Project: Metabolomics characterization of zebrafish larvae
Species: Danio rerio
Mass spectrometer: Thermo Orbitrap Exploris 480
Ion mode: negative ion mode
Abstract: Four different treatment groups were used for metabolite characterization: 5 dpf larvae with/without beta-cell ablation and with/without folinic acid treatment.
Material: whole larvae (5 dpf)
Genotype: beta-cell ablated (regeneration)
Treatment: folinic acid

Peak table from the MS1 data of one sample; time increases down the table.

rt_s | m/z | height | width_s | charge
448 | 207.015 | 1.6e5 | 7 | -
448 | 236.903 | 1.6e5 | 6 | -
448 | 445.097 | 1.3e5 | 5 | -
448 | 219.062 | 1.1e5 | 3 | -
448 | 329.938 | 1.1e5 | 3 | -
448 | 301.033 | 8.3e4 | 4 | -
448 | 197.895 | 8.1e4 | 3 | -
449 | 184.010 | 5.9e5 | 12 | 1
449 | 202.120 | 3.3e5 | 7 | -
449 | 198.983 | 3.3e5 | 15 | -
449 | 270.985 | 2.7e5 | 5 | -
449 | 176.943 | 1.9e5 | 5 | -
449 | 264.474 | 1.8e5 | 5 | -
449 | 302.452 | 1.4e5 | 4 | -
449 | 262.032 | 1.4e5 | 4 | -
449 | 393.490 | 1.4e5 | 3 | -
449 | 272.110 | 1.3e5 | 5 | -
449 | 171.103 | 1.0e5 | 45 | -
449 | 313.995 | 9.8e4 | 5 | -
449 | 229.083 | 9.8e4 | 4 | -
449 | 253.130 | 9.6e4 | 4 | -
449 | 294.485 | 9.4e4 | 4 | -
449 | 144.049 | 8.8e4 | 7 | -
449 | 312.083 | 5.4e5 | 5 | -
449 | 638.189 | 2.3e5 | 4 | -
449 | 735.170 | 1.9e5 | 3 | -
449 | 169.995 | 1.3e5 | 9 | -
449 | 196.994 | 1.0e5 | 5 | -
449 | 582.576 | 9.1e4 | 3 | -
449 | 80.002 | 8.6e4 | 7 | -
450 | 311.080 | 6.8e5 | 4 | -
450 | 201.026 | 5.9e5 | 12 | -
450 | 635.188 | 4.4e5 | 4 | -
450 | 445.053 | 3.9e5 | 5 | -
450 | 639.190 | 3.3e5 | 4 | -
450 | 312.579 | 3.2e5 | 4 | -
450 | 121.033 | 2.5e5 | 8 | -
450 | 98.974 | 2.5e5 | 3 | -
450 | 316.589 | 2.4e5 | 5 | -
450 | 346.054 | 1.9e5 | 6 | -
450 | 709.121 | 1.6e5 | 3 | -
450 | 307.998 | 1.5e5 | 2 | -
450 | 310.578 | 1.4e5 | 3 | -
450 | 70.800 | 1.2e5 | 4 | -
450 | 172.958 | 1.2e5 | 7 | -
450 | 634.185 | 1.1e5 | 4 | -
450 | 306.462 | 9.4e4 | 5 | -
450 | 166.995 | 9.3e4 | 11 | -
450 | 272.089 | 9.1e4 | 5 | -
450 | 478.004 | 7.4e4 | 5 | -
450 | 234.914 | 6.6e4 | 5 | -
450 | 248.024 | 6.5e4 | 7 | -
451 | 319.091 | 7.1e5 | 5 | -
451 | 306.066 | 5.8e5 | 5 | -
451 | 318.591 | 4.6e5 | 3 | -
451 | 212.085 | 4.3e5 | 5 | -
451 | 623.166 | 4.0e5 | 4 | -
451 | 269.089 | 3.0e5 | 6 | -
451 | 333.029 | 1.4e5 | 4 | -
451 | 885.980 | 1.3e5 | 5 | -
451 | 255.039 | 1.3e5 | 4 | -
451 | 492.983 | 1.2e5 | 5 | -
451 | 187.010 | 1.2e5 | 14 | -
451 | 257.114 | 1.1e5 | 4 | -
451 | 480.135 | 1.1e5 | 3 | -
451 | 103.015 | 1.1e5 | 38 | -
451 | 622.163 | 1.1e5 | 5 | -
451 | 331.126 | 9.2e4 | 3 | -
451 | 651.209 | 8.9e4 | 3 | -
451 | 310.003 | 8.8e4 | 4 | -
451 | 99.009 | 8.7e4 | 16 | -
451 | 285.114 | 8.7e4 | 5 | -
451 | 304.061 | 8.3e4 | 3 | -
451 | 316.054 | 7.8e4 | 3 | -
451 | 564.952 | 6.8e4 | 5 | -
451 | 306.962 | 6.4e4 | 4 | -
451 | 357.104 | 6.0e4 | 4 | -
451 | 310.126 | 5.9e4 | 3 | -
451 | 273.465 | 3.9e5 | 4 | -
451 | 278.976 | 2.7e5 | 3 | -
451 | 300.950 | 1.8e5 | 4 | -
451 | 373.102 | 1.7e5 | 3 | -
451 | 347.121 | 1.3e5 | 5 | -
451 | 246.489 | 1.2e5 | 5 | -
451 | 281.972 | 1.1e5 | 5 | -
451 | 196.073 | 1.1e5 | 6 | -
451 | 349.054 | 1.0e5 | 4 | -
451 | 347.051 | 7.3e4 | 4 | -
451 | 659.027 | 7.2e4 | 4 | -
451 | 345.551 | 6.9e4 | 3 | -
451 | 301.109 | 6.4e4 | 4 | -
451 | 273.966 | 6.2e4 | 3 | -
452 | 217.003 | 5.7e5 | 16 | -
452 | 111.009 | 5.0e5 | 11 | -
452 | 350.107 | 4.6e5 | 5 | -
452 | 196.037 | 4.5e5 | 18 | -
452 | 159.078 | 4.4e5 | 4 | -
452 | 271.070 | 2.6e5 | 5 | 1
452 | 265.068 | 2.5e5 | 4 | -
452 | 91.044 | 2.1e5 | 5 | -
452 | 240.977 | 1.7e5 | 6 | -
452 | 98.974 | 1.6e5 | 5 | -
452 | 251.962 | 1.6e5 | 5 | -
452 | 886.211 | 1.6e5 | 3 | -
452 | 337.083 | 1.3e5 | 4 | -
452 | 886.059 | 1.3e5 | 3 | -
452 | 359.109 | 1.2e5 | 3 | -
452 | 136.024 | 1.2e5 | 20 | -
452 | 257.474 | 1.0e5 | 5 | -
452 | 129.019 | 9.9e4 | 15 | -
452 | 188.035 | 9.9e4 | 4 | -
452 | 165.085 | 9.9e4 | 4 | -
452 | 403.998 | 8.7e4 | 3 | -
452 | 131.059 | 8.2e4 | 3 | -
452 | 450.162 | 8.0e4 | 5 | -
452 | 281.480 | 7.2e4 | 5 | -
452 | 288.052 | 7.0e4 | 4 | -
452 | 195.033 | 6.8e4 | 16 | -
452 | 117.019 | 5.9e4 | 18 | -
453 | 166.088 | 5.9e5 | 4 | -
453 | 189.052 | 3.0e5 | 4 | -
453 | 220.119 | 2.6e5 | 5 | -
453 | 365.135 | 2.5e5 | 5 | 1
453 | 189.088 | 2.2e5 | 4 | -
453 | 261.132 | 2.0e5 | 4 | -
453 | 886.288 | 2.0e5 | 3 | -
453 | 258.075 | 1.9e5 | 6 | -
453 | 291.168 | 1.6e5 | 4 | -
453 | 250.021 | 1.3e5 | 5 | -
453 | 166.095 | 1.2e5 | 3 | -
453 | 349.104 | 9.8e4 | 4 | -
453 | 212.065 | 9.2e4 | 5 | -
453 | 205.035 | 9.1e4 | 19 | -
453 | 146.082 | 8.7e4 | 5 | -
453 | 287.491 | 6.8e4 | 3 | -
453 | 457.085 | 6.1e4 | 4 | -
453 | 203.104 | 1.7e5 | 5 | -
453 | 206.103 | 1.2e5 | 4 | -
453 | 356.099 | 7.4e4 | 3 | -
453 | 318.965 | 6.8e4 | 7 | -
454 | 481.977 | 3.7e5 | 7 | -
454 | 355.088 | 2.2e5 | 5 | -
454 | 494.001 | 1.7e5 | 4 | -
454 | 885.902 | 1.2e5 | 6 | -
454 | 202.091 | 6.0e4 | 6 | -
455 | 287.125 | 5.2e5 | 5 | 1
455 | 158.939 | 8.2e4 | 36 | -
455 | 278.983 | 7.7e4 | 8 | -
455 | 341.076 | 3.6e5 | 5 | 1
455 | 307.981 | 1.2e5 | 6 | -
455 | 117.046 | 1.2e5 | 49 | -
455 | 149.072 | 1.2e5 | 5 | -
455 | 334.436 | 8.8e4 | 9 | -
455 | 91.004 | 7.2e4 | 13 | -
456 | 85.004 | 6.8e5 | 7 | -
456 | 486.221 | 1.8e5 | 5 | 1
456 | 271.473 | 1.0e5 | 5 | -
456 | 281.031 | 7.9e4 | 5 | -
456 | 185.093 | 7.6e4 | 12 | -
456 | 384.117 | 7.5e4 | 3 | -
456 | 308.992 | 6.6e4 | 5 | -
457 | 521.983 | 4.4e5 | 5 | 1
457 | 442.017 | 2.3e5 | 6 | -
457 | 537.002 | 2.1e5 | 6 | -
457 | 289.115 | 1.4e5 | 5 | -
457 | 217.989 | 1.3e5 | 6 | -
457 | 301.484 | 1.1e5 | 6 | -
457 | 226.128 | 9.8e4 | 5 | -
457 | 513.315 | 8.5e4 | 5 | -
457 | 195.114 | 6.7e4 | 5 | -
457 | 232.014 | 6.5e4 | 5 | -
458 | 196.895 | 2.5e5 | 5 | -
458 | 810.811 | 2.5e5 | 5 | 1
458 | 216.036 | 8.8e4 | 4 | -
458 | 532.158 | 7.0e4 | 4 | -
458 | 809.307 | 6.8e4 | 4 | 2
458 | 216.028 | 5.1e5 | 5 | -
458 | 123.061 | 5.0e5 | 6 | -
458 | 77.029 | 4.3e5 | 4 | -
458 | 331.128 | 3.3e5 | 3 | -
458 | 193.024 | 3.0e5 | 19 | -
458 | 191.008 | 1.7e5 | 17 | -
458 | 134.018 | 1.6e5 | 18 | -
458 | 147.030 | 1.5e5 | 16 | -
458 | 397.115 | 1.4e5 | 5 | -
458 | 119.017 | 7.9e4 | 95 | -
458 | 238.010 | 7.0e4 | 5 | -
458 | 103.004 | 6.7e4 | 21 | -
458 | 156.028 | 6.4e4 | 4 | -
459 | 302.101 | 6.8e5 | 5 | 1
459 | 111.009 | 5.2e5 | 7 | -
459 | 180.095 | 4.1e5 | 5 | -
459 | 375.154 | 3.1e5 | 4 | 1
459 | 294.077 | 1.6e5 | 5 | -
459 | 191.029 | 1.4e5 | 15 | -
459 | 280.088 | 1.3e5 | 5 | -
459 | 389.168 | 1.1e5 | 6 | -
459 | 170.013 | 9.3e4 | 5 | -
459 | 452.049 | 8.3e4 | 4 | -
459 | 105.019 | 7.4e4 | 84 | -
